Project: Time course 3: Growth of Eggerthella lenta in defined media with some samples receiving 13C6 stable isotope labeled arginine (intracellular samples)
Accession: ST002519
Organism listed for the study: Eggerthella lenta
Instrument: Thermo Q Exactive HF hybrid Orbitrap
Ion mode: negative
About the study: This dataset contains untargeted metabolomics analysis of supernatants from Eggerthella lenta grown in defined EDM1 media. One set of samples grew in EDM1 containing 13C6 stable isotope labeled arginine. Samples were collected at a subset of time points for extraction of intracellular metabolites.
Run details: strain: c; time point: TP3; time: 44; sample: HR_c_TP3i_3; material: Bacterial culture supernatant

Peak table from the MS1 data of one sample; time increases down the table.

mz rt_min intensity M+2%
249.9424 9.23 1.2e4 -
444.8200 9.24 1.3e5 -
259.8585 9.24 8.9e4 -
243.8637 9.24 5.0e4 -
196.9040 9.24 3.7e4 -
196.8844 9.24 3.5e4 -
662.7565 9.24 2.9e4 -
193.9078 9.24 2.7e4 -
414.8868 9.24 1.9e4 -
541.7894 9.24 1.9e4 -
760.7331 9.24 1.8e4 -
198.8992 9.25 8.9e4 -
374.8385 9.25 3.2e4 -
639.7663 9.25 2.7e4 -
635.7960 9.25 1.9e4 -
283.9033 9.25 1.7e4 -
116.0122 9.25 1.4e4 -
75.0088 9.27 4.6e4 -
292.9082 9.27 4.5e4 -
293.9282 9.27 3.9e4 -
97.2390 9.27 2.5e4 -
96.7014 9.27 2.4e4 -
398.8867 9.27 1.7e4 -
62.9640 9.27 1.5e4 -
657.8256 9.27 1.4e4 -
111.0200 9.28 1.4e5 -
112.9833 9.28 1.6e4 -
194.1826 9.28 1.6e4 -
212.0168 9.28 1.5e4 -
608.8372 9.29 1.1e5 -
542.7972 9.29 8.4e4 -
414.8463 9.29 6.0e4 -
684.8320 9.29 3.5e4 -
212.1321 9.29 2.1e4 -
640.7744 9.29 2.0e4 -
428.8572 9.29 1.8e4 -
472.8155 9.29 1.7e4 -
376.7867 9.29 1.5e4 -
490.8819 9.29 1.3e4 -
198.8934 9.30 1.6e5 -
586.8549 9.30 1.3e5 -
158.9254 9.30 8.8e4 -
73.2314 9.30 7.1e4 -
706.8141 9.30 6.7e4 -
610.8008 9.30 6.3e4 -
179.8845 9.30 6.2e4 -
73.2327 9.30 6.0e4 -
91.0193 9.30 5.8e4 -
544.7980 9.30 2.9e4 -
642.7748 9.30 2.2e4 -
98.9491 9.30 2.1e4 -
448.8158 9.30 1.7e4 -
354.8384 9.30 1.5e4 -
79.9668 9.30 1.2e4 -
392.8493 9.31 4.6e4 -
276.8520 9.31 4.4e4 -
508.9952 9.31 3.8e4 -
496.8639 9.31 2.4e4 -
439.8178 9.31 2.1e4 -
755.8023 9.31 2.0e4 -
97.7274 9.31 1.8e4 -
131.0907 9.31 1.7e4 -
196.8432 9.32 5.9e4 -
91.0068 9.32 5.0e4 -
80.9633 9.32 2.5e4 -
98.9560 9.32 2.2e4 -
116.9959 9.32 2.0e4 -
180.8828 9.32 1.8e4 -
97.7257 9.32 1.6e4 -
804.7911 9.33 3.0e4 -
180.8999 9.33 1.4e4 -
128.0619 9.34 1.4e4 -
105.9894 9.34 1.3e4 -
293.0182 9.36 6.0e4 -
91.0202 9.36 5.3e4 -
357.8356 9.36 4.5e4 -
334.8799 9.36 3.5e4 -
176.9797 9.36 3.3e4 -
668.8166 9.36 2.4e4 -
826.7728 9.36 2.1e4 -
235.9034 9.36 2.0e4 -
143.0543 9.36 1.5e4 -
717.8051 9.36 1.5e4 -
233.1548 9.36 1.5e4 -
116.0580 9.36 1.4e4 -
102.0197 9.37 1.5e5 -
446.8206 9.37 4.5e4 -
68.0142 9.37 1.7e4 -
194.9938 9.38 6.3e4 -
87.0088 9.38 4.1e4 -
88.0041 9.38 2.8e4 -
274.8729 9.38 1.8e4 -
186.9650 9.38 1.3e4 -
294.8254 9.38 1.2e4 -
118.0298 9.38 1.2e4 -
187.9371 9.38 1.2e4 -
129.0558 9.39 1.0e5 -
210.9625 9.39 1.0e5 -
335.8748 9.39 7.8e4 -
289.8693 9.39 7.8e4 -
532.8419 9.39 7.4e4 -
387.8464 9.39 7.4e4 -
630.8190 9.39 6.7e4 -
196.8455 9.39 6.6e4 -
90.9878 9.39 5.7e4 -
161.9137 9.39 5.5e4 -
134.8947 9.39 4.9e4 -
196.9056 9.39 3.9e4 -
148.0438 9.39 3.9e4 -
172.0981 9.39 2.8e4 -
185.9475 9.39 2.2e4 -
136.8917 9.39 2.1e4 -
348.8434 9.39 2.1e4 -
212.0188 9.39 2.0e4 -
249.9424 9.39 1.8e4 -
466.8026 9.39 1.7e4 -
391.8716 9.39 1.6e4 -
762.7330 9.39 1.6e4 -
128.0087 9.39 1.4e4 -
170.0459 9.39 1.2e4 -
229.9374 9.40 1.2e5 -
233.9301 9.40 5.7e4 -
254.9135 9.40 3.5e4 -
231.8672 9.40 2.4e4 -
186.9341 9.40 2.1e4 -
181.9473 9.40 1.5e4 -
157.9314 9.40 1.5e4 -
142.9442 9.40 1.4e4 -
189.9405 9.40 1.3e4 -
252.0392 9.41 8.2e4 -
248.9221 9.41 3.1e4 -
231.9943 9.41 2.2e4 -
132.9464 9.41 2.1e4 -
258.0807 9.41 1.5e4 -
178.0510 9.42 1.6e4 -
735.3434 9.44 4.3e4 -
276.0981 9.44 4.3e4 -
98.9392 9.44 3.6e4 -
165.0404 9.44 3.6e4 -
155.0594 9.44 2.8e4 -
132.0302 9.44 2.7e4 -
219.1101 9.44 2.4e4 -
137.0965 9.44 2.3e4 -
183.1130 9.44 1.8e4 -
85.0044 9.44 1.8e4 -
156.0302 9.44 1.6e4 -
188.8878 9.44 1.4e4 -
123.0088 9.44 1.4e4 -
118.0510 9.45 1.5e5 -
135.0960 9.45 1.1e5 -
631.3461 9.45 1.0e5 -
579.3744 9.45 9.6e4 -
242.1204 9.45 9.0e4 -
358.2533 9.45 7.9e4 -
271.0815 9.45 7.7e4 -
177.1180 9.45 7.6e4 -
399.2419 9.45 7.2e4 -
451.2136 9.45 6.3e4 -
636.3626 9.45 5.5e4 -
174.1017 9.45 5.2e4 -
533.3687 9.45 4.9e4 -
381.2387 9.45 4.5e4 -
719.5217 9.45 4.3e4 -
584.3914 9.45 3.9e4 -
156.0779 9.45 3.6e4 -
602.3849 9.45 3.6e4 -
422.2529 9.45 3.5e4 -
178.4513 9.45 3.1e4 -
404.2589 9.45 3.0e4 -
140.9861 9.45 2.9e4 -
456.2307 9.45 2.6e4 -
102.9320 9.45 2.3e4 -
215.1014 9.45 2.2e4 -
115.9236 9.45 1.7e4 -
160.0823 9.45 1.6e4 -
161.0947 9.45 1.5e4 -
325.0551 9.45 1.5e4 -
184.8900 9.45 1.2e4 -
138.0196 9.45 1.1e4 -
96.9528 9.46 8.3e4 -
187.8886 9.46 1.6e4 -
729.3234 9.46 1.5e4 -
126.0309 9.46 1.4e4 -
132.9235 9.46 1.3e4 -
247.1121 9.47 1.0e5 -
135.0299 9.47 5.0e4 -
129.9363 9.47 2.5e4 -
91.0003 9.47 2.2e4 -
159.0664 9.47 1.1e4 -
116.0717 9.48 1.0e5 -
114.9341 9.48 6.9e4 -
549.1908 9.48 4.0e4 -
577.1933 9.48 3.5e4 -
479.2158 9.48 3.1e4 -
554.2076 9.48 1.9e4 -
833.3204 9.48 1.9e4 -
647.1676 9.48 1.3e4 -
653.1883 9.49 7.0e4 -
340.0973 9.49 2.4e4 -
91.0076 9.49 2.4e4 -
675.1705 9.49 2.3e4 -
369.0585 9.49 1.7e4 -
473.0557 9.51 1.6e5 -
299.0835 9.51 7.3e4 -
397.0605 9.51 6.5e4 -
751.1649 9.51 2.0e4 -
133.0143 9.51 1.9e4 -
467.0357 9.51 1.9e4 -
88.9881 9.51 1.9e4 -
377.0266 9.51 1.9e4 -
571.0327 9.52 4.5e4 -
136.8630 9.52 1.2e4 -
158.0459 9.52 1.1e4 -
495.0379 9.54 6.3e4 -
231.9978 9.54 3.5e4 -
157.9313 9.54 1.9e4 -
526.9751 9.54 1.6e4 -
191.0198 9.54 1.3e4 -
428.9982 9.54 1.2e4 -
116.9209 9.56 1.0e5 -
178.8843 9.56 7.5e4 -
362.8757 9.56 5.2e4 -
210.9626 9.56 4.9e4 -
198.9178 9.56 4.3e4 -
593.0153 9.56 3.3e4 -
231.8662 9.56 3.1e4 -
390.9008 9.56 2.7e4 -
690.9922 9.56 1.6e4 -
231.9424 9.56 1.5e4 -
203.9368 9.56 1.4e4 -
254.9136 9.56 1.2e4 -
510.8599 9.57 3.2e4 -
132.9463 9.57 3.0e4 -
196.9510 9.57 2.5e4 -
517.0195 9.57 1.7e4 -
116.9306 9.57 1.6e4 -
165.0197 9.57 1.5e4 -
158.9254 9.57 1.4e4 -
712.9743 9.57 1.3e4 -
614.9966 9.57 1.2e4 -
117.9287 9.58 1.5e5 -
412.8828 9.58 1.5e5 -
116.0717 9.58 8.7e4 -
346.8430 9.58 3.9e4 -
387.9732 9.58 1.9e4 -
116.9969 9.58 1.6e4 -
334.0014 9.58 1.5e4 -
134.9434 9.58 1.4e4 -
234.0763 9.58 1.3e4 -
282.0297 9.59 1.7e4 -
116.9528 9.59 1.7e4 -
564.7790 9.59 1.5e4 -
485.9506 9.59 1.5e4 -
630.8185 9.59 1.3e4 -
385.9730 9.59 1.2e4 -
130.0510 9.61 1.4e5 -
96.9603 9.61 9.1e4 -
336.8877 9.61 7.4e4 -
284.9161 9.61 5.4e4 -
434.8648 9.61 5.1e4 -
532.8420 9.61 4.4e4 -
444.8200 9.61 3.9e4 -
542.7970 9.61 1.1e4 -
368.8250 9.62 1.8e4 -
554.8236 9.62 1.5e4 -
652.8002 9.62 1.1e4 -
96.9604 9.63 1.3e5 -
248.9220 9.63 1.2e5 -
197.8951 9.63 9.7e4 -
237.8977 9.63 5.7e4 -
194.9005 9.63 5.2e4 -
174.9470 9.63 2.1e4 -
466.8021 9.63 2.0e4 -
194.8955 9.63 1.4e4 -
277.8692 9.63 1.2e4 -
259.8586 9.65 2.1e4 -
63.9926 9.65 1.2e4 -
448.8160 9.65 1.2e4 -
350.8390 9.66 1.3e4 -
192.9289 9.67 1.5e5 -
146.9236 9.67 1.0e5 -
90.9336 9.67 7.0e4 -
194.9244 9.67 5.9e4 -
446.8207 9.67 3.0e4 -
92.9290 9.67 2.8e4 -
250.8664 9.67 1.5e4 -
198.8947 9.69 7.4e4 -
148.9188 9.69 4.7e4 -
296.8718 9.69 4.2e4 -
348.8434 9.69 3.4e4 -
154.9050 9.69 3.4e4 -
318.8537 9.69 2.4e4 -
370.8256 9.69 2.0e4 -
260.9165 9.69 1.6e4 -
148.9391 9.69 1.6e4 -
116.9514 9.70 2.3e4 -
468.8029 9.70 2.0e4 -
268.8779 9.70 1.1e4 -
156.9005 9.71 1.2e4 -
200.8903 9.72 2.3e4 -
96.9730 9.72 1.8e4 -
266.8824 9.74 3.0e4 -
298.8673 9.74 1.6e4 -
116.9065 9.74 1.6e4 -
212.1333 9.74 1.3e4 -
118.9269 9.75 3.8e4 -
334.8701 9.75 1.3e4 -
194.9059 9.77 1.1e5 -
118.0510 9.79 1.2e5 -
116.0717 9.79 8.8e4 -
116.9050 9.79 2.3e4 -
436.8128 9.79 1.6e4 -
257.0459 9.79 1.6e4 -
301.9063 9.79 1.4e4 -
112.9635 9.79 1.3e4 -
566.7796 9.79 1.1e4 -
130.0510 9.80 1.5e5 -
316.8537 9.80 5.0e4 -
179.8922 9.80 4.6e4 -
96.9711 9.80 3.2e4 -
414.8309 9.80 2.0e4 -
456.8469 9.80 1.9e4 -
119.9470 9.80 1.4e4 -
588.7615 9.80 1.3e4 -
201.9063 9.80 1.3e4 -
404.8753 9.80 1.1e4 -
102.0197 9.81 1.2e5 -
181.9473 9.81 6.8e4 -
91.0205 9.81 4.6e4 -
294.8716 9.81 4.1e4 -
96.9880 9.81 3.6e4 -
232.9445 9.81 3.0e4 -
153.8686 9.81 2.5e4 -
115.8985 9.81 2.3e4 -
115.9447 9.81 1.9e4 -
116.9529 9.81 1.8e4 -
112.9373 9.81 1.2e4 -
586.7608 9.81 1.1e4 -
155.8657 9.82 1.8e4 -
154.9283 9.82 1.6e4 -
96.9658 9.82 1.2e4 -
299.9192 9.84 1.5e4 -
254.9267 9.84 1.3e4 -
162.9312 9.84 1.1e4 -
132.8679 9.85 4.5e4 -
134.8652 9.85 2.6e4 -
129.9758 9.85 2.2e4 -
117.0212 9.85 1.5e4 -
264.8820 9.86 2.6e4 -
258.9161 9.86 1.1e4 -
112.9644 9.89 1.2e4 -
260.9987 9.90 1.1e5 -
358.9760 9.90 9.4e4 -
120.0124 9.90 7.4e4 -
338.9419 9.90 7.2e4 -
338.9893 9.90 3.6e4 -
203.9428 9.90 2.6e4 -
380.9583 9.90 2.3e4 -
434.9710 9.90 2.2e4 -
554.9301 9.90 2.1e4 -
242.0269 9.90 2.0e4 -
151.9845 9.90 1.8e4 -
249.9222 9.90 1.4e4 -
98.9555 9.91 2.9e4 -
117.0434 9.91 1.4e4 -
230.9407 9.91 1.2e4 -
336.9842 9.93 9.8e4 -
338.9797 9.93 1.4e4 -
196.9313 9.94 1.0e5 -
157.9313 9.94 2.7e4 -
171.9106 9.94 2.2e4 -
358.9656 9.94 1.9e4 -
143.9520 9.94 1.4e4 -
215.8593 9.94 1.3e4 -
261.8357 9.95 1.3e5 -
98.0248 9.95 8.6e4 -
101.9338 9.95 8.6e4 -
195.9270 9.95 8.6e4 -
233.9301 9.95 8.3e4 -
97.9595 9.95 7.6e4 -
294.8624 9.95 7.1e4 -
98.9644 9.95 7.0e4 -
314.8769 9.95 6.7e4 -
257.8453 9.95 6.3e4 -
276.8423 9.95 6.3e4 -
188.9417 9.95 5.7e4 -
197.8855 9.95 5.7e4 -
153.8686 9.95 5.4e4 -
336.8585 9.95 5.1e4 -
176.9170 9.95 4.9e4 -
296.8203 9.95 3.8e4 -
218.9053 9.95 3.7e4 -
217.8540 9.95 3.6e4 -
314.8865 9.95 3.6e4 -
251.9038 9.95 3.5e4 -
185.9475 9.95 3.3e4 -
180.8828 9.95 2.9e4 -
79.9574 9.95 2.8e4 -
174.9374 9.95 2.2e4 -
251.8679 9.95 2.1e4 -
